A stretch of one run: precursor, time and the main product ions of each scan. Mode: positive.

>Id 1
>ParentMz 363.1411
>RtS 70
| mz | abundance |
| ----- | ----- |
| 86.0345 | 13 |
| 101.0746 | 6 |
| 102.0548 | 7 |
| 111.0542 | 8 |
| 113.0730 | 8 |
| 120.0821 | 5 |
| 129.1017 | 8 |
| 150.0591 | 6 |
| 176.0693 | 6 |
| 188.0715 | 7 |
| 188.0896 | 6 |
| 232.1083 | 9 |
| 233.1447 | 6 |
| 260.1033 | 49 |
| 278.1141 | 36 |
| 279.1232 | 6 |
| 304.0933 | 100 |
| 305.0981 | 20 |
END

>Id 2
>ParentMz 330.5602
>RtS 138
| mz | abundance |
| ----- | ----- |
| 144.0439 | 5 |
| 162.0547 | 100 |
| 163.0580 | 10 |
| 174.0232 | 4 |
| 184.0065 | 4 |
| 190.0500 | 5 |
| 200.0023 | 4 |
| 202.0182 | 16 |
| 208.0593 | 6 |
| 210.0444 | 4 |
| 220.0277 | 11 |
| 236.0235 | 4 |
| 238.0388 | 10 |
| 246.0072 | 22 |
| 254.0334 | 4 |
| 256.0499 | 4 |
| 264.0175 | 23 |
| 282.0283 | 23 |
END

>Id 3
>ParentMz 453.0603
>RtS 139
| mz | abundance |
| ----- | ----- |
| 110.0711 | 10 |
| 156.0765 | 14 |
| 162.0551 | 41 |
| 164.1204 | 10 |
| 202.0154 | 18 |
| 206.0123 | 12 |
| 208.0593 | 19 |
| 209.1376 | 19 |
| 220.0270 | 23 |
| 238.0389 | 15 |
| 246.0070 | 85 |
| 247.0085 | 13 |
| 256.0490 | 19 |
| 264.0184 | 97 |
| 265.0176 | 15 |
| 282.0273 | 100 |
| 300.0397 | 15 |
| 453.0591 | 21 |
END

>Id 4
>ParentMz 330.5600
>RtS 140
| mz | abundance |
| ----- | ----- |
| 134.0596 | 4 |
| 144.0439 | 5 |
| 162.0547 | 100 |
| 163.0575 | 9 |
| 174.0232 | 4 |
| 184.0067 | 3 |
| 190.0488 | 5 |
| 192.0339 | 4 |
| 202.0176 | 12 |
| 218.0116 | 4 |
| 220.0270 | 11 |
| 236.0264 | 4 |
| 238.0390 | 7 |
| 246.0069 | 18 |
| 254.0338 | 3 |
| 256.0498 | 4 |
| 264.0187 | 18 |
| 282.0289 | 18 |
END

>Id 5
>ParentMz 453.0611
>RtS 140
| mz | abundance |
| ----- | ----- |
| 110.0709 | 20 |
| 120.0812 | 8 |
| 156.0744 | 11 |
| 162.0544 | 28 |
| 164.1160 | 7 |
| 190.0505 | 7 |
| 202.0179 | 21 |
| 206.0131 | 8 |
| 209.1387 | 19 |
| 238.0391 | 16 |
| 244.1301 | 14 |
| 246.0080 | 65 |
| 247.0131 | 12 |
| 256.0493 | 10 |
| 264.0179 | 83 |
| 282.0270 | 100 |
| 300.0394 | 8 |
| 453.0606 | 15 |
END

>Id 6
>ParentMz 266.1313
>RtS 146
| mz | abundance |
| ----- | ----- |
| 84.0804 | 16 |
| 93.0461 | 8 |
| 103.0551 | 7 |
| 110.0711 | 100 |
| 111.0721 | 9 |
| 120.0798 | 29 |
| 129.1025 | 10 |
| 130.0857 | 16 |
| 132.0811 | 6 |
| 156.0770 | 12 |
| 166.0593 | 7 |
| 167.0958 | 13 |
| 176.0816 | 21 |
| 194.0936 | 8 |
| 195.0878 | 7 |
| 221.1018 | 12 |
| 225.0995 | 12 |
| 253.0905 | 12 |
END

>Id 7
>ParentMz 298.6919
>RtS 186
| mz | abundance |
| ----- | ----- |
| 86.0964 | 39 |
| 103.0545 | 7 |
| 110.0716 | 100 |
| 111.0740 | 7 |
| 120.0806 | 24 |
| 121.0859 | 5 |
| 123.0807 | 6 |
| 130.0659 | 6 |
| 166.0594 | 15 |
| 166.0986 | 14 |
| 167.0611 | 6 |
| 178.1322 | 17 |
| 190.1323 | 6 |
| 211.1203 | 7 |
| 223.1548 | 9 |
| 234.1227 | 18 |
| 239.1126 | 9 |
| 251.1499 | 31 |
END

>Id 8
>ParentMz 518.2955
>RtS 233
| mz | abundance |
| ----- | ----- |
| 86.0968 | 20 |
| 120.0803 | 11 |
| 155.0831 | 5 |
| 157.1361 | 5 |
| 173.1282 | 100 |
| 174.1316 | 8 |
| 175.1189 | 17 |
| 180.1019 | 12 |
| 201.1232 | 25 |
| 217.0819 | 8 |
| 235.1077 | 5 |
| 263.1033 | 6 |
| 270.1085 | 9 |
| 271.1755 | 10 |
| 272.1606 | 5 |
| 288.1181 | 7 |
| 288.2040 | 6 |
| 364.1497 | 5 |
END

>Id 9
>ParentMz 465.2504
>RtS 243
| mz | abundance |
| ----- | ----- |
| 86.0965 | 22 |
| 107.0854 | 8 |
| 110.0709 | 36 |
| 120.0802 | 51 |
| 121.0877 | 9 |
| 130.0660 | 8 |
| 156.0769 | 71 |
| 157.0784 | 8 |
| 157.1341 | 10 |
| 159.0921 | 10 |
| 188.0710 | 18 |
| 205.0966 | 9 |
| 233.1647 | 20 |
| 281.1292 | 8 |
| 285.1591 | 19 |
| 343.1644 | 18 |
| 344.1729 | 100 |
| 345.1770 | 15 |
END

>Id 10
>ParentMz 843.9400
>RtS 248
| mz | abundance |
| ----- | ----- |
| 86.0979 | 4 |
| 137.0586 | 4 |
| 180.1024 | 5 |
| 225.1093 | 4 |
| 263.1389 | 5 |
| 279.1344 | 100 |
| 280.1366 | 16 |
| 417.1938 | 3 |
| 439.1733 | 3 |
| 461.2375 | 4 |
| 463.1830 | 16 |
| 464.1896 | 5 |
| 512.2068 | 4 |
| 574.3221 | 4 |
| 591.7898 | 4 |
| 648.3318 | 4 |
| 711.3883 | 4 |
| 835.4315 | 3 |
END

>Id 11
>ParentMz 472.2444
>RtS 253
| mz | abundance |
| ----- | ----- |
| 156.0757 | 14 |
| 168.0644 | 7 |
| 180.1019 | 100 |
| 181.1053 | 11 |
| 187.1066 | 24 |
| 197.1282 | 13 |
| 211.0648 | 11 |
| 229.0755 | 16 |
| 247.0858 | 11 |
| 303.1699 | 17 |
| 333.1740 | 12 |
| 347.1602 | 15 |
| 351.1837 | 24 |
| 369.1949 | 18 |
| 387.2073 | 8 |
| 433.1584 | 9 |
| 451.1677 | 19 |
| 469.3086 | 9 |
END

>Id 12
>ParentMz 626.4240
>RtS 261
| mz | abundance |
| ----- | ----- |
| 216.1349 | 2 |
| 227.1752 | 3 |
| 298.2116 | 3 |
| 327.1680 | 8 |
| 466.2340 | 16 |
| 467.2409 | 12 |
| 468.2483 | 5 |
| 469.2524 | 2 |
| 478.9994 | 3 |
| 541.0089 | 10 |
| 542.0129 | 3 |
| 559.0193 | 4 |
| 591.3175 | 5 |
| 592.3203 | 3 |
| 622.0323 | 4 |
| 623.0327 | 100 |
| 624.0356 | 29 |
| 626.4236 | 7 |
END

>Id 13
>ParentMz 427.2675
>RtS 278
| mz | abundance |
| ----- | ----- |
| 133.1015 | 9 |
| 135.1164 | 7 |
| 137.0580 | 6 |
| 145.1007 | 6 |
| 147.1157 | 8 |
| 157.1022 | 10 |
| 159.1176 | 6 |
| 173.1323 | 8 |
| 175.1110 | 7 |
| 227.1796 | 8 |
| 229.1590 | 6 |
| 253.1930 | 6 |
| 335.2372 | 10 |
| 351.0880 | 6 |
| 353.2474 | 22 |
| 371.2597 | 17 |
| 425.2574 | 6 |
| 427.2670 | 100 |
END

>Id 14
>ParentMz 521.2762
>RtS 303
| mz | abundance |
| ----- | ----- |
| 129.0658 | 5 |
| 130.0651 | 5 |
| 144.0815 | 4 |
| 158.0827 | 4 |
| 169.1334 | 5 |
| 171.0911 | 6 |
| 181.0964 | 4 |
| 197.1090 | 8 |
| 197.1275 | 13 |
| 199.0854 | 5 |
| 200.1418 | 6 |
| 215.1180 | 14 |
| 227.1549 | 9 |
| 328.2012 | 14 |
| 329.2025 | 4 |
| 447.2922 | 70 |
| 448.2960 | 13 |
| 519.3132 | 100 |
END

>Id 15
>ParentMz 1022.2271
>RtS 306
| mz | abundance |
| ----- | ----- |
| 147.1168 | 1 |
| 159.1166 | 3 |
| 319.2430 | 1 |
| 337.2523 | 8 |
| 338.2562 | 2 |
| 343.2628 | 2 |
| 355.2633 | 71 |
| 356.2667 | 18 |
| 357.2686 | 3 |
| 373.2736 | 100 |
| 374.2769 | 26 |
| 375.2796 | 4 |
| 391.2842 | 62 |
| 392.2875 | 16 |
| 393.2903 | 2 |
| 817.5809 | 5 |
| 818.5870 | 3 |
END

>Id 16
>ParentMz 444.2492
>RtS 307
| mz | abundance |
| ----- | ----- |
| 107.0842 | 10 |
| 122.0591 | 22 |
| 123.0420 | 17 |
| 138.0905 | 100 |
| 139.0928 | 14 |
| 140.1078 | 22 |
| 147.1152 | 11 |
| 159.1170 | 22 |
| 175.1119 | 10 |
| 207.1487 | 30 |
| 235.1454 | 14 |
| 251.1759 | 65 |
| 252.1783 | 12 |
| 279.1714 | 15 |
| 355.2644 | 26 |
| 411.2223 | 9 |
| 429.2313 | 29 |
| 444.2473 | 19 |
END

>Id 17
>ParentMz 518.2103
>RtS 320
| mz | abundance |
| ----- | ----- |
| 137.0568 | 2 |
| 145.0278 | 2 |
| 164.0708 | 8 |
| 177.0541 | 5 |
| 181.0835 | 3 |
| 255.2069 | 2 |
| 355.2632 | 5 |
| 363.3045 | 2 |
| 375.1164 | 4 |
| 381.3182 | 3 |
| 393.0646 | 2 |
| 393.1262 | 100 |
| 394.1311 | 24 |
| 395.1253 | 7 |
| 497.2962 | 3 |
| 498.3089 | 2 |
| 515.3293 | 11 |
| 516.3397 | 5 |
END

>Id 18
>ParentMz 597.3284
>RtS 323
| mz | abundance |
| ----- | ----- |
| 124.0755 | 6 |
| 180.1012 | 100 |
| 181.1045 | 47 |
| 182.1057 | 4 |
| 210.0895 | 9 |
| 238.0861 | 17 |
| 239.0882 | 3 |
| 256.0963 | 2 |
| 303.1695 | 40 |
| 304.1726 | 42 |
| 305.1766 | 6 |
| 323.1757 | 7 |
| 343.1631 | 9 |
| 344.1696 | 13 |
| 345.1739 | 9 |
| 468.2476 | 3 |
| 469.2521 | 13 |
| 470.2564 | 2 |
END

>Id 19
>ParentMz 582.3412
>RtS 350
| mz | abundance |
| ----- | ----- |
| 81.0691 | 3 |
| 127.0886 | 6 |
| 128.0482 | 5 |
| 146.0592 | 100 |
| 147.0623 | 9 |
| 155.0827 | 6 |
| 159.1180 | 3 |
| 162.0540 | 15 |
| 167.1055 | 3 |
| 174.0538 | 58 |
| 175.0564 | 4 |
| 190.0482 | 6 |
| 192.0645 | 65 |
| 193.0684 | 8 |
| 208.0589 | 8 |
| 242.1119 | 6 |
| 337.2534 | 3 |
| 355.2636 | 8 |
END

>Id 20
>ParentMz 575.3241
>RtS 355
| mz | abundance |
| ----- | ----- |
| 116.0702 | 9 |
| 123.0416 | 15 |
| 158.0962 | 15 |
| 162.0540 | 35 |
| 172.1152 | 11 |
| 181.0822 | 8 |
| 190.0475 | 17 |
| 197.0770 | 8 |
| 208.0601 | 18 |
| 229.1532 | 11 |
| 264.2691 | 9 |
| 271.1798 | 100 |
| 272.1834 | 11 |
| 299.1740 | 44 |
| 319.1830 | 20 |
| 335.2157 | 11 |
| 355.2623 | 36 |
| 412.2598 | 9 |
END

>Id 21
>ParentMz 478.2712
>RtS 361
| mz | abundance |
| ----- | ----- |
| 104.1082 | 8 |
| 123.0420 | 13 |
| 124.1120 | 15 |
| 149.0962 | 34 |
| 158.0962 | 43 |
| 172.1179 | 11 |
| 184.0724 | 50 |
| 206.0981 | 16 |
| 250.1778 | 9 |
| 271.1786 | 100 |
| 272.1816 | 18 |
| 319.1830 | 9 |
| 395.2234 | 10 |
| 413.2369 | 14 |
| 431.2462 | 35 |
| 432.2482 | 15 |
| 449.2586 | 31 |
| 450.2589 | 11 |
END

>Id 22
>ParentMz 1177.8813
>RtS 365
| mz | abundance |
| ----- | ----- |
| 339.2672 | 6 |
| 340.2708 | 2 |
| 357.2778 | 100 |
| 358.2810 | 27 |
| 359.2842 | 3 |
| 373.2723 | 1 |
| 375.2880 | 18 |
| 376.2915 | 5 |
| 393.2987 | 2 |
| 767.5795 | 2 |
| 768.5820 | 1 |
| 785.5894 | 12 |
| 786.5929 | 6 |
| 787.5967 | 2 |
END

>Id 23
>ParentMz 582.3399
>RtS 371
| mz | abundance |
| ----- | ----- |
| 128.0487 | 3 |
| 145.1008 | 2 |
| 146.0592 | 100 |
| 147.0623 | 11 |
| 174.0539 | 59 |
| 175.0567 | 7 |
| 192.0645 | 79 |
| 193.0677 | 11 |
| 199.1480 | 2 |
| 213.1627 | 3 |
| 227.1785 | 2 |
| 245.1528 | 5 |
| 259.1671 | 2 |
| 319.2405 | 2 |
| 337.2509 | 3 |
| 355.2617 | 56 |
| 356.2648 | 16 |
| 357.2665 | 3 |
END

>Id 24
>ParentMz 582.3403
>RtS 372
| mz | abundance |
| ----- | ----- |
| 128.0484 | 4 |
| 146.0593 | 100 |
| 147.0627 | 11 |
| 159.1162 | 2 |
| 174.0541 | 64 |
| 175.0571 | 8 |
| 192.0644 | 74 |
| 193.0677 | 11 |
| 199.1467 | 2 |
| 213.1632 | 2 |
| 227.1416 | 2 |
| 245.1521 | 4 |
| 247.1678 | 2 |
| 319.2401 | 2 |
| 337.2519 | 3 |
| 355.2619 | 68 |
| 356.2649 | 19 |
| 357.2682 | 2 |
END

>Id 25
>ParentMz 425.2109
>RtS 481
| mz | abundance |
| ----- | ----- |
| 95.0842 | 14 |
| 109.0991 | 13 |
| 120.0795 | 100 |
| 121.0841 | 14 |
| 123.0404 | 57 |
| 123.0791 | 13 |
| 137.0553 | 14 |
| 165.0879 | 31 |
| 166.0851 | 32 |
| 179.0669 | 18 |
| 181.0807 | 26 |
| 193.0824 | 31 |
| 209.0762 | 48 |
| 223.0920 | 18 |
| 235.1267 | 12 |
| 237.1063 | 30 |
| 267.1182 | 21 |
| 425.2089 | 29 |
END

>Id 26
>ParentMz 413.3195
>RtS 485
| mz | abundance |
| ----- | ----- |
| 107.0836 | 3 |
| 109.1009 | 4 |
| 111.0792 | 3 |
| 119.0849 | 5 |
| 121.0620 | 4 |
| 123.0418 | 6 |
| 123.1167 | 3 |
| 135.1141 | 4 |
| 137.0576 | 5 |
| 189.1262 | 3 |
| 193.0816 | 3 |
| 207.0981 | 3 |
| 209.0763 | 14 |
| 223.0898 | 5 |
| 255.1154 | 4 |
| 267.1234 | 3 |
| 411.1946 | 3 |
| 413.3195 | 100 |
END

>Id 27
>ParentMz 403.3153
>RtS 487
| mz | abundance |
| ----- | ----- |
| 93.0706 | 6 |
| 95.0835 | 8 |
| 123.0414 | 16 |
| 123.0792 | 21 |
| 137.0555 | 7 |
| 139.0709 | 9 |
| 151.1416 | 7 |
| 179.0688 | 10 |
| 195.0974 | 6 |
| 197.0783 | 15 |
| 203.0681 | 14 |
| 219.1019 | 9 |
| 237.1044 | 7 |
| 255.1189 | 19 |
| 271.1126 | 7 |
| 277.1404 | 14 |
| 329.1532 | 7 |
| 403.3127 | 100 |
END

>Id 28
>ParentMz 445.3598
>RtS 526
| mz | abundance |
| ----- | ----- |
| 123.0402 | 10 |
| 123.0780 | 7 |
| 137.0564 | 7 |
| 137.0950 | 4 |
| 138.0630 | 4 |
| 147.1154 | 4 |
| 179.1060 | 4 |
| 181.0823 | 8 |
| 183.0618 | 6 |
| 195.0954 | 4 |
| 197.0755 | 10 |
| 209.0778 | 5 |
| 223.0913 | 4 |
| 237.1062 | 6 |
| 255.1178 | 10 |
| 389.2882 | 4 |
| 443.3451 | 13 |
| 445.3601 | 100 |
END

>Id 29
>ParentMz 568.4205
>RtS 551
| mz | abundance |
| ----- | ----- |
| 119.0839 | 64 |
| 121.0998 | 49 |
| 123.0396 | 54 |
| 133.0982 | 65 |
| 145.0991 | 100 |
| 157.0993 | 71 |
| 159.1146 | 90 |
| 169.0988 | 40 |
| 171.1140 | 53 |
| 173.1294 | 61 |
| 175.1452 | 65 |
| 183.1149 | 57 |
| 185.1293 | 56 |
| 187.1468 | 39 |
| 197.1286 | 36 |
| 201.1620 | 36 |
| 209.1288 | 48 |
| 476.3600 | 68 |
END

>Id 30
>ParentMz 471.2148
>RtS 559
| mz | abundance |
| ----- | ----- |
| 123.0394 | 35 |
| 165.0497 | 7 |
| 177.0856 | 7 |
| 179.0656 | 11 |
| 179.1055 | 12 |
| 181.0809 | 16 |
| 193.0811 | 12 |
| 197.0752 | 9 |
| 207.0958 | 7 |
| 209.0749 | 25 |
| 223.0912 | 9 |
| 237.1461 | 7 |
| 249.1074 | 7 |
| 251.1220 | 9 |
| 255.1163 | 10 |
| 267.1173 | 10 |
| 469.2358 | 8 |
| 469.3799 | 100 |
END

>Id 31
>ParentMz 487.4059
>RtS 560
| mz | abundance |
| ----- | ----- |
| 93.0682 | 2 |
| 109.0994 | 3 |
| 123.0395 | 9 |
| 123.0790 | 4 |
| 137.0552 | 6 |
| 179.1031 | 3 |
| 181.0811 | 5 |
| 193.0808 | 5 |
| 195.0936 | 3 |
| 197.0753 | 5 |
| 209.0749 | 8 |
| 211.0875 | 3 |
| 237.1063 | 4 |
| 255.1151 | 3 |
| 267.1172 | 4 |
| 485.2601 | 3 |
| 485.3912 | 14 |
| 487.4043 | 100 |
END

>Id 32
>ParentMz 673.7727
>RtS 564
| mz | abundance |
| ----- | ----- |
| 123.0392 | 15 |
| 137.0548 | 18 |
| 177.0841 | 6 |
| 179.1035 | 7 |
| 181.0796 | 15 |
| 193.0822 | 7 |
| 195.0950 | 9 |
| 197.0755 | 9 |
| 209.0760 | 6 |
| 253.1008 | 9 |
| 255.1169 | 9 |
| 267.1190 | 6 |
| 295.1459 | 9 |
| 311.1394 | 8 |
| 329.1502 | 15 |
| 385.1777 | 6 |
| 671.5086 | 9 |
| 673.7685 | 100 |
END

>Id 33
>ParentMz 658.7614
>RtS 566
| mz | abundance |
| ----- | ----- |
| 123.0388 | 18 |
| 123.0782 | 5 |
| 137.0541 | 13 |
| 181.0806 | 7 |
| 195.0954 | 9 |
| 197.0741 | 11 |
| 209.0750 | 6 |
| 223.0889 | 6 |
| 237.1059 | 6 |
| 295.1480 | 7 |
| 313.1588 | 5 |
| 329.1513 | 10 |
| 341.1520 | 6 |
| 345.1480 | 6 |
| 369.1798 | 6 |
| 387.1911 | 5 |
| 505.3288 | 5 |
| 658.7561 | 100 |
END

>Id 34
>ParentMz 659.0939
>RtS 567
| mz | abundance |
| ----- | ----- |
| 123.0400 | 17 |
| 123.0771 | 6 |
| 137.0545 | 12 |
| 181.0807 | 7 |
| 193.0795 | 9 |
| 195.0973 | 6 |
| 197.0750 | 9 |
| 209.0744 | 12 |
| 223.0892 | 5 |
| 237.1035 | 6 |
| 255.1139 | 9 |
| 279.1520 | 5 |
| 295.1438 | 4 |
| 329.1495 | 11 |
| 345.1452 | 6 |
| 357.1475 | 5 |
| 657.4911 | 15 |
| 659.0933 | 100 |
END

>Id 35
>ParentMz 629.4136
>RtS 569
| mz | abundance |
| ----- | ----- |
| 123.0392 | 16 |
| 137.0544 | 8 |
| 181.0797 | 10 |
| 193.0797 | 6 |
| 195.0961 | 10 |
| 197.0719 | 11 |
| 209.0732 | 7 |
| 211.0900 | 6 |
| 237.1050 | 7 |
| 251.1216 | 7 |
| 253.1038 | 5 |
| 255.1161 | 6 |
| 323.1430 | 7 |
| 325.1540 | 6 |
| 329.1494 | 10 |
| 341.1489 | 6 |
| 627.8903 | 8 |
| 629.4070 | 100 |
END

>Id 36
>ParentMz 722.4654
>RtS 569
| mz | abundance |
| ----- | ----- |
| 89.0576 | 6 |
| 123.0392 | 10 |
| 133.0824 | 7 |
| 137.0553 | 7 |
| 193.0826 | 4 |
| 197.0738 | 8 |
| 209.0758 | 4 |
| 211.0909 | 4 |
| 237.1050 | 6 |
| 251.1198 | 6 |
| 253.1013 | 5 |
| 255.1140 | 5 |
| 271.1091 | 6 |
| 311.1407 | 5 |
| 329.1519 | 5 |
| 341.1517 | 4 |
| 403.1852 | 4 |
| 722.4661 | 100 |
END

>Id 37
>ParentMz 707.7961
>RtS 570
| mz | abundance |
| ----- | ----- |
| 89.0587 | 4 |
| 97.0652 | 4 |
| 117.0904 | 4 |
| 123.0396 | 10 |
| 133.0836 | 4 |
| 137.0558 | 7 |
| 181.0810 | 5 |
| 193.0836 | 4 |
| 195.0969 | 4 |
| 197.0766 | 5 |
| 209.0772 | 4 |
| 237.1080 | 4 |
| 255.1171 | 4 |
| 269.1304 | 4 |
| 271.1129 | 4 |
| 329.1537 | 7 |
| 387.1931 | 4 |
| 707.7936 | 100 |
END

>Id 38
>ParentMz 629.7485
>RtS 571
| mz | abundance |
| ----- | ----- |
| 123.0402 | 22 |
| 137.0566 | 12 |
| 179.0652 | 7 |
| 181.0817 | 15 |
| 195.0993 | 11 |
| 197.0762 | 10 |
| 209.0751 | 10 |
| 211.0923 | 9 |
| 223.0926 | 9 |
| 237.1057 | 12 |
| 251.0833 | 7 |
| 251.1179 | 7 |
| 255.1189 | 11 |
| 311.1425 | 8 |
| 323.1401 | 8 |
| 325.1573 | 10 |
| 329.1515 | 19 |
| 629.7464 | 100 |
END

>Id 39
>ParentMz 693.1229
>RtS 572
| mz | abundance |
| ----- | ----- |
| 123.0406 | 10 |
| 133.0844 | 6 |
| 137.0568 | 5 |
| 179.1038 | 3 |
| 181.0818 | 4 |
| 193.0825 | 5 |
| 197.0770 | 7 |
| 209.0762 | 4 |
| 211.0940 | 4 |
| 237.1052 | 6 |
| 255.1182 | 5 |
| 267.1172 | 3 |
| 271.1130 | 4 |
| 311.1440 | 3 |
| 329.1570 | 12 |
| 341.1512 | 4 |
| 385.1776 | 3 |
| 693.1204 | 100 |
END

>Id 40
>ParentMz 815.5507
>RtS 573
| mz | abundance |
| ----- | ----- |
| 89.0595 | 3 |
| 117.0882 | 2 |
| 123.0405 | 4 |
| 123.0788 | 2 |
| 133.0848 | 4 |
| 137.0558 | 4 |
| 147.0993 | 2 |
| 195.0983 | 2 |
| 197.0779 | 4 |
| 209.0784 | 2 |
| 237.1104 | 2 |
| 255.1203 | 2 |
| 267.1166 | 2 |
| 271.1139 | 2 |
| 447.2935 | 2 |
| 621.4086 | 2 |
| 813.4122 | 2 |
| 815.5518 | 100 |
END

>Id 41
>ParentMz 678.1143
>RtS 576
| mz | abundance |
| ----- | ----- |
| 109.0634 | 3 |
| 117.0889 | 4 |
| 123.0407 | 4 |
| 137.0551 | 4 |
| 175.1313 | 3 |
| 181.0820 | 6 |
| 195.0961 | 4 |
| 197.0775 | 7 |
| 209.0772 | 5 |
| 221.1094 | 3 |
| 237.1078 | 7 |
| 255.1192 | 5 |
| 267.1176 | 4 |
| 271.1134 | 4 |
| 329.1523 | 8 |
| 403.1936 | 3 |
| 675.5265 | 6 |
| 678.1101 | 100 |
END

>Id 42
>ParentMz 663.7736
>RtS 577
| mz | abundance |
| ----- | ----- |
| 117.0900 | 3 |
| 123.0400 | 8 |
| 123.0797 | 2 |
| 137.0567 | 4 |
| 181.0826 | 5 |
| 193.0818 | 4 |
| 195.0963 | 4 |
| 197.0761 | 6 |
| 209.0780 | 4 |
| 237.1072 | 3 |
| 311.1432 | 3 |
| 329.1526 | 6 |
| 495.2621 | 2 |
| 505.3280 | 2 |
| 661.3276 | 4 |
| 661.4942 | 4 |
| 661.5289 | 4 |
| 663.7692 | 100 |
END

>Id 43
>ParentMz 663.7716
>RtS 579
| mz | abundance |
| ----- | ----- |
| 115.0738 | 3 |
| 117.0899 | 4 |
| 123.0402 | 10 |
| 137.0560 | 5 |
| 153.0513 | 3 |
| 181.0792 | 4 |
| 193.0828 | 5 |
| 195.0967 | 4 |
| 197.0758 | 8 |
| 209.0741 | 5 |
| 211.0934 | 4 |
| 255.1197 | 5 |
| 329.1517 | 5 |
| 345.1494 | 3 |
| 351.1708 | 3 |
| 661.4288 | 3 |
| 661.4907 | 6 |
| 663.7690 | 100 |
END

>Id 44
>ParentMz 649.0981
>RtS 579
| mz | abundance |
| ----- | ----- |
| 117.0884 | 4 |
| 123.0402 | 9 |
| 123.0784 | 3 |
| 137.0567 | 3 |
| 177.0877 | 3 |
| 181.0822 | 4 |
| 195.0947 | 3 |
| 197.0774 | 7 |
| 209.0751 | 5 |
| 223.0891 | 4 |
| 237.1060 | 5 |
| 255.1167 | 5 |
| 271.1106 | 3 |
| 313.1573 | 3 |
| 329.1559 | 7 |
| 647.4529 | 3 |
| 647.5398 | 3 |
| 649.0924 | 100 |
END

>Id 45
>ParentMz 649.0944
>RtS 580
| mz | abundance |
| ----- | ----- |
| 123.0395 | 11 |
| 123.0780 | 3 |
| 137.0542 | 4 |
| 153.0517 | 3 |
| 179.1048 | 3 |
| 183.0610 | 3 |
| 195.0959 | 3 |
| 197.0768 | 6 |
| 209.0756 | 3 |
| 237.1057 | 3 |
| 255.1168 | 6 |
| 307.1485 | 3 |
| 311.1444 | 4 |
| 329.1524 | 7 |
| 341.1569 | 4 |
| 389.2440 | 3 |
| 646.5343 | 3 |
| 649.0927 | 100 |
END

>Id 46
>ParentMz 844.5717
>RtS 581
| mz | abundance |
| ----- | ----- |
| 123.0406 | 2 |
| 133.0838 | 1 |
| 137.0548 | 1 |
| 147.0988 | 1 |
| 175.1323 | 2 |
| 186.1223 | 1 |
| 195.0952 | 1 |
| 197.0763 | 1 |
| 211.0912 | 1 |
| 389.2451 | 1 |
| 447.2866 | 1 |
| 505.3302 | 2 |
| 563.3730 | 2 |
| 621.4096 | 1 |
| 622.4122 | 1 |
| 679.4502 | 2 |
| 737.4949 | 1 |
| 844.5719 | 100 |
END

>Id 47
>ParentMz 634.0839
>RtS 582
| mz | abundance |
| ----- | ----- |
| 123.0401 | 11 |
| 123.0801 | 6 |
| 137.0553 | 5 |
| 177.0857 | 4 |
| 181.0812 | 8 |
| 183.0614 | 5 |
| 193.0793 | 4 |
| 195.0982 | 5 |
| 197.0754 | 10 |
| 209.0733 | 5 |
| 255.1165 | 8 |
| 313.1567 | 5 |
| 329.1529 | 14 |
| 631.3135 | 4 |
| 631.3972 | 5 |
| 631.6525 | 6 |
| 631.9023 | 4 |
| 634.0817 | 100 |
END

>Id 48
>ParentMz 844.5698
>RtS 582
| mz | abundance |
| ----- | ----- |
| 89.0593 | 1 |
| 117.0908 | 1 |
| 123.0398 | 2 |
| 133.0836 | 2 |
| 137.0564 | 1 |
| 181.0819 | 1 |
| 195.0960 | 2 |
| 237.1079 | 1 |
| 389.2417 | 1 |
| 443.2227 | 1 |
| 447.2917 | 2 |
| 505.3229 | 2 |
| 563.3712 | 2 |
| 621.4046 | 2 |
| 790.1746 | 2 |
| 790.5148 | 4 |
| 790.8498 | 3 |
| 844.5712 | 100 |
END

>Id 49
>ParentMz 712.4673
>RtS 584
| mz | abundance |
| ----- | ----- |
| 117.0884 | 3 |
| 123.0404 | 7 |
| 133.0839 | 3 |
| 137.0559 | 2 |
| 179.0645 | 3 |
| 179.1039 | 3 |
| 181.0813 | 5 |
| 193.0809 | 4 |
| 195.0983 | 3 |
| 197.0753 | 6 |
| 209.0750 | 4 |
| 223.0919 | 4 |
| 237.1070 | 4 |
| 255.1168 | 4 |
| 267.1176 | 3 |
| 311.1424 | 3 |
| 329.1521 | 3 |
| 712.4645 | 100 |
END

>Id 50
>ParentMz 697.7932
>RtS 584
| mz | abundance |
| ----- | ----- |
| 117.0894 | 3 |
| 123.0394 | 7 |
| 137.0556 | 2 |
| 181.0799 | 4 |
| 195.0964 | 4 |
| 197.0762 | 5 |
| 209.0747 | 3 |
| 211.0903 | 4 |
| 237.1038 | 3 |
| 253.1000 | 3 |
| 255.1210 | 3 |
| 267.1186 | 3 |
| 295.1480 | 3 |
| 311.1400 | 2 |
| 329.1532 | 3 |
| 369.1802 | 2 |
| 385.1802 | 3 |
| 697.7889 | 100 |
END

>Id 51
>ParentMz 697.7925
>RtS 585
| mz | abundance |
| ----- | ----- |
| 99.0778 | 3 |
| 115.0737 | 3 |
| 117.0887 | 3 |
| 123.0394 | 7 |
| 133.0846 | 3 |
| 137.0565 | 3 |
| 181.0817 | 5 |
| 193.0800 | 3 |
| 197.0758 | 3 |
| 209.0762 | 5 |
| 211.0902 | 3 |
| 253.1005 | 2 |
| 255.1159 | 3 |
| 267.1182 | 3 |
| 269.1307 | 3 |
| 329.1537 | 3 |
| 367.1673 | 2 |
| 697.7899 | 100 |
END

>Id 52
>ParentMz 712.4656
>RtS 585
| mz | abundance |
| ----- | ----- |
| 123.0402 | 9 |
| 137.0545 | 4 |
| 177.1094 | 3 |
| 179.0631 | 5 |
| 181.0813 | 6 |
| 183.0624 | 3 |
| 193.0811 | 3 |
| 195.0957 | 7 |
| 197.0766 | 6 |
| 209.0736 | 5 |
| 221.1119 | 3 |
| 223.0903 | 3 |
| 237.1064 | 5 |
| 251.1196 | 3 |
| 255.1194 | 4 |
| 329.1515 | 5 |
| 369.1810 | 6 |
| 712.4650 | 100 |
END

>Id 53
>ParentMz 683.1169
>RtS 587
| mz | abundance |
| ----- | ----- |
| 123.0395 | 9 |
| 137.0549 | 5 |
| 181.0798 | 4 |
| 193.0807 | 3 |
| 195.0964 | 3 |
| 197.0760 | 5 |
| 209.0763 | 4 |
| 211.0900 | 2 |
| 223.0908 | 3 |
| 237.1069 | 5 |
| 253.1013 | 2 |
| 255.1167 | 2 |
| 267.1165 | 2 |
| 329.1480 | 3 |
| 369.1836 | 3 |
| 385.1776 | 3 |
| 679.4422 | 3 |
| 683.1141 | 100 |
END

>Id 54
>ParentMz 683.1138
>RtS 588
| mz | abundance |
| ----- | ----- |
| 117.0891 | 3 |
| 123.0403 | 9 |
| 137.0536 | 4 |
| 179.0662 | 2 |
| 181.0808 | 4 |
| 195.0972 | 3 |
| 197.0748 | 4 |
| 209.0743 | 4 |
| 223.0914 | 3 |
| 237.1055 | 3 |
| 267.1167 | 2 |
| 311.1419 | 2 |
| 313.1584 | 2 |
| 329.1515 | 4 |
| 351.1741 | 2 |
| 385.1791 | 2 |
| 447.2902 | 2 |
| 683.1122 | 100 |
END

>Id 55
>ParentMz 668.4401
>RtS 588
| mz | abundance |
| ----- | ----- |
| 117.0882 | 3 |
| 123.0397 | 9 |
| 137.0554 | 4 |
| 175.1301 | 3 |
| 181.0807 | 5 |
| 193.0798 | 4 |
| 195.0960 | 4 |
| 197.0753 | 6 |
| 209.0733 | 4 |
| 211.0924 | 4 |
| 237.1059 | 4 |
| 251.1219 | 4 |
| 255.1170 | 4 |
| 329.1521 | 6 |
| 353.1510 | 3 |
| 389.2397 | 3 |
| 666.4385 | 3 |
| 668.4368 | 100 |
END

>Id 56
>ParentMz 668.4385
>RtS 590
| mz | abundance |
| ----- | ----- |
| 123.0391 | 5 |
| 137.0552 | 4 |
| 181.0818 | 4 |
| 183.0579 | 2 |
| 193.0821 | 3 |
| 195.0963 | 3 |
| 197.0746 | 5 |
| 209.0741 | 3 |
| 237.1061 | 3 |
| 239.0829 | 3 |
| 253.1019 | 2 |
| 271.1119 | 2 |
| 295.1440 | 3 |
| 311.1418 | 3 |
| 323.1408 | 2 |
| 329.1518 | 3 |
| 447.2831 | 2 |
| 668.4362 | 100 |
END

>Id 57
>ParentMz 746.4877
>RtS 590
| mz | abundance |
| ----- | ----- |
| 89.0571 | 2 |
| 117.0884 | 2 |
| 123.0391 | 7 |
| 133.0828 | 4 |
| 137.0557 | 3 |
| 181.0801 | 3 |
| 193.0804 | 3 |
| 195.0969 | 3 |
| 197.0760 | 4 |
| 209.0755 | 3 |
| 237.1061 | 3 |
| 255.1165 | 5 |
| 301.0514 | 3 |
| 329.1544 | 3 |
| 385.1737 | 3 |
| 387.1927 | 3 |
| 743.5936 | 3 |
| 746.4850 | 100 |
END

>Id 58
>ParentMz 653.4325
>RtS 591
| mz | abundance |
| ----- | ----- |
| 117.0894 | 3 |
| 123.0396 | 8 |
| 137.0549 | 3 |
| 177.0864 | 3 |
| 181.0804 | 5 |
| 195.0963 | 4 |
| 197.0749 | 4 |
| 209.0759 | 5 |
| 211.0924 | 2 |
| 223.0885 | 3 |
| 237.1042 | 4 |
| 255.1174 | 3 |
| 295.1468 | 3 |
| 311.1403 | 3 |
| 329.1525 | 4 |
| 351.1698 | 3 |
| 505.3245 | 2 |
| 653.4265 | 100 |
END

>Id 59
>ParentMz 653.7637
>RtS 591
| mz | abundance |
| ----- | ----- |
| 117.0900 | 3 |
| 123.0393 | 7 |
| 137.0558 | 4 |
| 181.0789 | 4 |
| 195.0958 | 3 |
| 197.0766 | 4 |
| 209.0763 | 5 |
| 235.1260 | 2 |
| 237.1054 | 4 |
| 255.1163 | 4 |
| 295.1465 | 3 |
| 311.1411 | 3 |
| 313.1539 | 3 |
| 329.1521 | 3 |
| 351.1749 | 2 |
| 389.2416 | 3 |
| 505.3224 | 2 |
| 653.7620 | 100 |
END

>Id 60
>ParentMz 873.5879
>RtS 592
| mz | abundance |
| ----- | ----- |
| 117.0893 | 1 |
| 123.0382 | 2 |
| 133.0836 | 1 |
| 137.0552 | 1 |
| 181.0806 | 1 |
| 186.1193 | 1 |
| 197.0751 | 1 |
| 209.0746 | 1 |
| 389.2446 | 1 |
| 447.2838 | 1 |
| 505.3277 | 1 |
| 563.3675 | 1 |
| 621.4036 | 1 |
| 679.4481 | 1 |
| 737.4892 | 2 |
| 795.5313 | 1 |
| 853.5682 | 1 |
| 873.5884 | 100 |
END

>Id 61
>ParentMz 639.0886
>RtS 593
| mz | abundance |
| ----- | ----- |
| 123.0394 | 11 |
| 137.0555 | 5 |
| 181.0829 | 3 |
| 193.0797 | 4 |
| 195.0954 | 3 |
| 197.0736 | 6 |
| 209.0735 | 5 |
| 223.0921 | 3 |
| 237.1053 | 2 |
| 251.1197 | 2 |
| 253.1002 | 3 |
| 255.1175 | 3 |
| 267.1163 | 2 |
| 295.1461 | 3 |
| 329.1516 | 3 |
| 389.2465 | 2 |
| 637.3139 | 3 |
| 639.0856 | 100 |
END

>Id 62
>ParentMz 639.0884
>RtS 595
| mz | abundance |
| ----- | ----- |
| 117.0898 | 2 |
| 121.0593 | 3 |
| 123.0397 | 8 |
| 137.0548 | 3 |
| 181.0811 | 4 |
| 193.0804 | 3 |
| 195.0973 | 4 |
| 197.0751 | 5 |
| 209.0745 | 4 |
| 221.1110 | 2 |
| 223.0909 | 2 |
| 255.1165 | 3 |
| 271.1107 | 2 |
| 313.1599 | 2 |
| 329.1546 | 3 |
| 447.2818 | 2 |
| 477.2944 | 3 |
| 639.0859 | 100 |
END

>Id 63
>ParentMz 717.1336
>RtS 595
| mz | abundance |
| ----- | ----- |
| 89.0603 | 2 |
| 117.0890 | 2 |
| 123.0398 | 6 |
| 137.0547 | 3 |
| 195.0957 | 3 |
| 197.0731 | 5 |
| 209.0733 | 3 |
| 237.1073 | 2 |
| 253.0994 | 2 |
| 255.1155 | 2 |
| 271.1066 | 2 |
| 385.1744 | 2 |
| 403.1915 | 2 |
| 669.3973 | 4 |
| 670.4016 | 3 |
| 702.3968 | 3 |
| 715.5511 | 3 |
| 717.1329 | 100 |
END

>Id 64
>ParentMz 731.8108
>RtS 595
| mz | abundance |
| ----- | ----- |
| 117.0892 | 3 |
| 123.0399 | 6 |
| 133.0845 | 4 |
| 137.0549 | 4 |
| 177.1104 | 2 |
| 181.0792 | 3 |
| 195.0956 | 3 |
| 197.0743 | 3 |
| 209.0753 | 3 |
| 211.0899 | 2 |
| 237.1051 | 3 |
| 255.1163 | 4 |
| 283.1094 | 2 |
| 329.1512 | 5 |
| 387.1910 | 3 |
| 415.1874 | 2 |
| 729.3478 | 3 |
| 731.8082 | 100 |
END

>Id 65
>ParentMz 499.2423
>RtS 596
| mz | abundance |
| ----- | ----- |
| 123.0394 | 100 |
| 137.0542 | 27 |
| 179.0659 | 21 |
| 181.0782 | 60 |
| 183.0598 | 22 |
| 193.0789 | 37 |
| 195.0974 | 24 |
| 197.0731 | 35 |
| 209.0739 | 44 |
| 221.1110 | 24 |
| 223.0884 | 30 |
| 235.1256 | 20 |
| 237.1063 | 38 |
| 253.1016 | 22 |
| 255.1143 | 34 |
| 295.1458 | 22 |
| 367.1669 | 22 |
| 497.2588 | 22 |
END

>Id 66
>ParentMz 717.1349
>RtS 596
| mz | abundance |
| ----- | ----- |
| 117.0888 | 3 |
| 123.0391 | 5 |
| 133.0833 | 2 |
| 137.0551 | 3 |
| 181.0812 | 3 |
| 197.0752 | 4 |
| 211.0925 | 3 |
| 255.1140 | 2 |
| 267.1108 | 2 |
| 329.1509 | 3 |
| 669.3901 | 2 |
| 670.3991 | 2 |
| 702.3951 | 3 |
| 703.3915 | 2 |
| 714.4630 | 2 |
| 714.5629 | 2 |
| 715.5484 | 3 |
| 717.1328 | 100 |
END

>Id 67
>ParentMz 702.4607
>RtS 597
| mz | abundance |
| ----- | ----- |
| 123.0388 | 5 |
| 123.0774 | 2 |
| 137.0555 | 5 |
| 181.0797 | 3 |
| 195.0974 | 3 |
| 197.0747 | 4 |
| 209.0735 | 2 |
| 211.0887 | 3 |
| 221.1116 | 2 |
| 237.1055 | 2 |
| 255.1171 | 3 |
| 267.1139 | 2 |
| 271.1093 | 2 |
| 311.1429 | 2 |
| 329.1540 | 3 |
| 699.4767 | 2 |
| 699.5411 | 3 |
| 702.4576 | 100 |
END

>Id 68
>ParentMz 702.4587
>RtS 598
| mz | abundance |
| ----- | ----- |
| 117.0869 | 2 |
| 123.0393 | 5 |
| 137.0544 | 4 |
| 181.0819 | 2 |
| 195.0969 | 2 |
| 197.0747 | 3 |
| 209.0743 | 3 |
| 211.0900 | 3 |
| 237.1058 | 3 |
| 251.1216 | 3 |
| 255.1169 | 4 |
| 329.1501 | 4 |
| 385.1761 | 3 |
| 387.1935 | 2 |
| 399.1900 | 2 |
| 679.4454 | 2 |
| 699.5390 | 2 |
| 702.4567 | 100 |
END

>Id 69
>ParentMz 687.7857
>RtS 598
| mz | abundance |
| ----- | ----- |
| 117.0887 | 3 |
| 123.0399 | 7 |
| 137.0535 | 4 |
| 181.0806 | 6 |
| 193.0780 | 3 |
| 195.0962 | 4 |
| 197.0747 | 4 |
| 209.0730 | 4 |
| 237.1053 | 3 |
| 253.1000 | 2 |
| 255.1151 | 6 |
| 329.1503 | 5 |
| 341.1508 | 3 |
| 369.1786 | 3 |
| 385.1799 | 2 |
| 685.4189 | 3 |
| 685.5635 | 8 |
| 687.7812 | 100 |
END

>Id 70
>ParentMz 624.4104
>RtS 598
| mz | abundance |
| ----- | ----- |
| 331.9494 | 1 |
| 393.9629 | 2 |
| 413.9703 | 1 |
| 415.9642 | 1 |
| 455.9809 | 2 |
| 475.9855 | 2 |
| 477.9816 | 4 |
| 539.9963 | 11 |
| 540.9999 | 1 |
| 558.0059 | 3 |
| 622.0172 | 100 |
| 624.4099 | 8 |
END

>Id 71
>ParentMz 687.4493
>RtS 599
| mz | abundance |
| ----- | ----- |
| 123.0387 | 6 |
| 137.0555 | 5 |
| 181.0799 | 3 |
| 195.0962 | 2 |
| 197.0731 | 3 |
| 209.0744 | 2 |
| 237.1044 | 4 |
| 255.1155 | 5 |
| 267.1148 | 2 |
| 311.1399 | 2 |
| 329.1513 | 5 |
| 385.1737 | 3 |
| 447.2806 | 2 |
| 468.2880 | 2 |
| 505.3236 | 2 |
| 685.4263 | 2 |
| 685.5585 | 6 |
| 687.4471 | 100 |
END

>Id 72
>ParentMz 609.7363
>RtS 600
| mz | abundance |
| ----- | ----- |
| 123.0383 | 5 |
| 137.0552 | 4 |
| 179.0638 | 2 |
| 181.0783 | 2 |
| 183.0593 | 2 |
| 193.0816 | 3 |
| 197.0752 | 3 |
| 209.0725 | 3 |
| 211.0912 | 2 |
| 237.1062 | 3 |
| 255.1141 | 4 |
| 295.1459 | 3 |
| 311.1427 | 2 |
| 323.1409 | 2 |
| 329.1497 | 3 |
| 351.2123 | 2 |
| 389.2402 | 3 |
| 609.7342 | 100 |
END

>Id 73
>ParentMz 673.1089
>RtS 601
| mz | abundance |
| ----- | ----- |
| 117.0887 | 3 |
| 123.0386 | 5 |
| 137.0547 | 5 |
| 181.0797 | 3 |
| 193.0802 | 3 |
| 195.0950 | 4 |
| 197.0748 | 6 |
| 209.0728 | 4 |
| 237.1035 | 4 |
| 253.0988 | 3 |
| 255.1146 | 4 |
| 311.1385 | 2 |
| 313.1554 | 2 |
| 329.1511 | 5 |
| 671.3199 | 2 |
| 671.4243 | 4 |
| 671.5440 | 4 |
| 673.1063 | 100 |
END

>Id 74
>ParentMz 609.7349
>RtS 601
| mz | abundance |
| ----- | ----- |
| 117.0889 | 2 |
| 123.0391 | 7 |
| 137.0540 | 3 |
| 139.0710 | 2 |
| 179.0650 | 2 |
| 181.0793 | 4 |
| 195.0955 | 3 |
| 197.0739 | 3 |
| 209.0742 | 3 |
| 211.0896 | 2 |
| 237.1047 | 3 |
| 253.0990 | 2 |
| 255.1147 | 3 |
| 267.1151 | 2 |
| 295.1455 | 2 |
| 329.1484 | 3 |
| 389.2430 | 2 |
| 609.7332 | 100 |
END

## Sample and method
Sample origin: Mus musculus
Acquired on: maXis
Study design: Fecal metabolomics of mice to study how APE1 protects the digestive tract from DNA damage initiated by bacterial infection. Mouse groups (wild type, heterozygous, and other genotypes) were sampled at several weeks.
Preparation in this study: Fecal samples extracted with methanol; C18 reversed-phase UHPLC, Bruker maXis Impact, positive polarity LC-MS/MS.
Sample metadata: material: feces; method: C18 RP-UHPLC, positive mode, maXis Impact; extract: methanol
Title: SEED Mouse Fecal
MassIVE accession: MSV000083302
